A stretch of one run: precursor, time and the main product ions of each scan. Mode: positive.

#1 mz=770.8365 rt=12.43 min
226.9513 100
430.9116 43
498.9052 36
634.8763 36
362.9271 30
566.8873 27
158.9626 21
294.9411 18
652.4193 11
567.8941 11
734.2863 10
349.8935 9
301.8605 9
648.9417 9
303.1032 9
511.8288 9
413.7670 8
90.9780 8
179.1072 8
395.0052 8
505.3340 8
242.2895 8

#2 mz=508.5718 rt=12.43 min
437.2341 100
506.5622 67
256.2963 63
270.3102 62
304.9766 55
215.0927 44
469.3395 44
135.0011 43
438.2697 43
361.7985 42
505.5361 42
129.9864 42
442.3050 40
158.9637 38
352.8072 38
341.1846 38
349.1940 38
434.2571 37
164.1672 36
456.9511 36
506.0367 36
147.1780 35

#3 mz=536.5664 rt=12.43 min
284.2976 100
265.9621 46
129.9881 40
226.9432 35
481.2443 34
287.1136 34
520.5782 33
272.2958 29
469.9463 28
534.5557 28
315.1367 28
403.0081 26
534.8525 26
110.0338 26
493.5521 26
280.2984 25
171.0675 24
318.7897 24
363.7850 24
333.9516 24
454.1814 24
198.9812 23

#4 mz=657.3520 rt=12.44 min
122.0961 100
226.9529 90
362.9190 48
252.8794 40
655.2540 38
576.5314 36
655.3574 36
125.0911 34
408.2633 34
535.2761 34
265.9643 33
266.0785 33
655.4209 33
430.2722 32
430.9191 31
243.0926 31
540.8901 30
557.0104 29
123.0988 28
158.9585 28
453.8591 28
494.5846 28

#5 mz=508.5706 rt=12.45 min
437.2299 100
506.5551 75
441.2952 45
505.2577 35
226.9502 34
447.9211 33
505.3333 31
172.0658 31
371.1663 28
158.9684 26
301.1830 26
316.1974 25
197.9745 24
198.9811 23
201.0979 23
441.7588 23
506.3309 23
254.1382 22
254.2836 22
377.2698 22
438.1477 22
317.1324 22

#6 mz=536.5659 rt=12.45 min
265.9636 100
534.5787 91
284.2969 90
158.9677 67
285.3039 64
401.9334 59
268.2939 55
534.3323 55
226.9545 54
215.0984 45
304.7928 38
458.9399 38
129.9931 38
533.5925 38
492.5465 37
266.9687 35
439.8032 35
180.0860 33
534.8293 33
519.5164 32
257.1071 31
453.7891 31

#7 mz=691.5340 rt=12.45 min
179.0680 100
691.5437 47
645.5330 25
365.2634 23
226.9533 22
363.2480 21
180.0721 17
364.2480 17
158.9644 15
265.9658 15
587.3048 13
151.8357 12
608.8863 11
263.1580 11
331.2334 10
688.5633 10
129.9886 10
337.0209 9
689.5198 9
277.2188 9
227.9505 9
420.8822 9

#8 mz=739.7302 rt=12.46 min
226.9526 100
265.9627 30
605.8978 18
430.9195 15
294.9327 15
301.1691 15
158.9646 14
362.9211 14
495.5652 14
737.5632 13
537.9071 13
227.9505 13
738.1039 13
724.8781 12
294.1949 11
737.4207 11
333.1808 11
607.4104 11
235.2102 10
431.9374 10
703.4597 10
592.4093 10

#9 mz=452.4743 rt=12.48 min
228.2331 100
256.2617 74
102.0923 28
239.1519 25
284.2975 24
315.0480 23
450.4908 23
315.1116 22
285.2981 22
385.1541 21
270.2794 20
388.1951 19
383.0010 18
218.9143 18
383.0789 18
419.7407 18
393.2116 16

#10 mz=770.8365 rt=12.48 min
226.9512 100
430.9123 60
158.9632 41
498.8997 39
566.8864 36
362.9249 25
634.8778 21
294.9438 20
767.5615 13
619.4313 12
265.9607 12
245.1385 11
237.1554 10
244.1656 10
635.3990 10
701.3834 10
272.8410 10
252.1684 10
745.7963 10
768.6173 10
577.3817 9
366.1877 9

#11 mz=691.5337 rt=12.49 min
179.0668 100
691.5420 17
226.9515 17
331.2281 17
333.2365 13
277.2123 13
365.2630 12
645.5385 11
362.9244 10
349.2391 10
180.0716 10
363.2522 9
486.9145 8
158.9644 8
279.1497 7
525.2823 7
676.2616 7
687.3810 7
219.1483 7
129.9817 7
689.4458 6
568.3641 6

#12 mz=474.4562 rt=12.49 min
226.9508 100
459.2808 78
472.2531 78
472.4847 78
463.2305 71
471.3423 71
181.0460 68
205.1370 61
223.2124 60
243.9433 57
283.1142 57
337.1486 57
339.0406 53
472.2872 53
174.9574 52
175.0074 51
470.9904 51
404.8357 49
336.9398 48
266.9587 47
453.7738 47
165.0173 45

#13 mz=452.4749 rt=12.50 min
228.2303 100
381.8219 80
421.2127 74
393.2545 69
229.2422 66
450.2593 65
393.2037 63
230.2339 62
242.8659 62
450.2956 58
141.1277 55
265.9647 55
375.1966 55
422.2427 55
200.2014 54
284.3010 53
352.1903 53
404.2434 53
419.2665 53
256.2642 51
314.1797 51
165.1222 50

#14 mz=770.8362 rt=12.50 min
226.9523 100
498.9042 53
362.9256 33
430.9175 26
566.8919 23
634.8818 19
294.9357 17
158.9655 17
702.8734 15
702.4199 12
494.5760 11
469.9268 11
767.6221 10
739.4995 10
499.9056 10
265.9671 9
519.3303 9
225.1014 9
423.8884 9
540.0985 9
768.4881 9
442.3361 8

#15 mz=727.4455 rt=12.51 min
226.9545 100
685.4269 57
686.4399 53
657.3672 51
320.8541 40
193.1621 37
295.1994 37
724.8940 35
487.4243 35
396.8504 32
533.3343 32
252.8757 30
253.8844 30
129.9863 30
158.9661 30
587.8595 30
366.8927 29
422.8769 29
566.8828 29
724.6718 28
592.2687 27
547.1614 27

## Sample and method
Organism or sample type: Cyanobacteria
Acquired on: maXis
Preparation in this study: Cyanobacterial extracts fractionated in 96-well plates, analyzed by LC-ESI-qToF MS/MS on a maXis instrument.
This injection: method: LC-ESI-qToF MS/MS, maXis
Study: Cyanobacteria
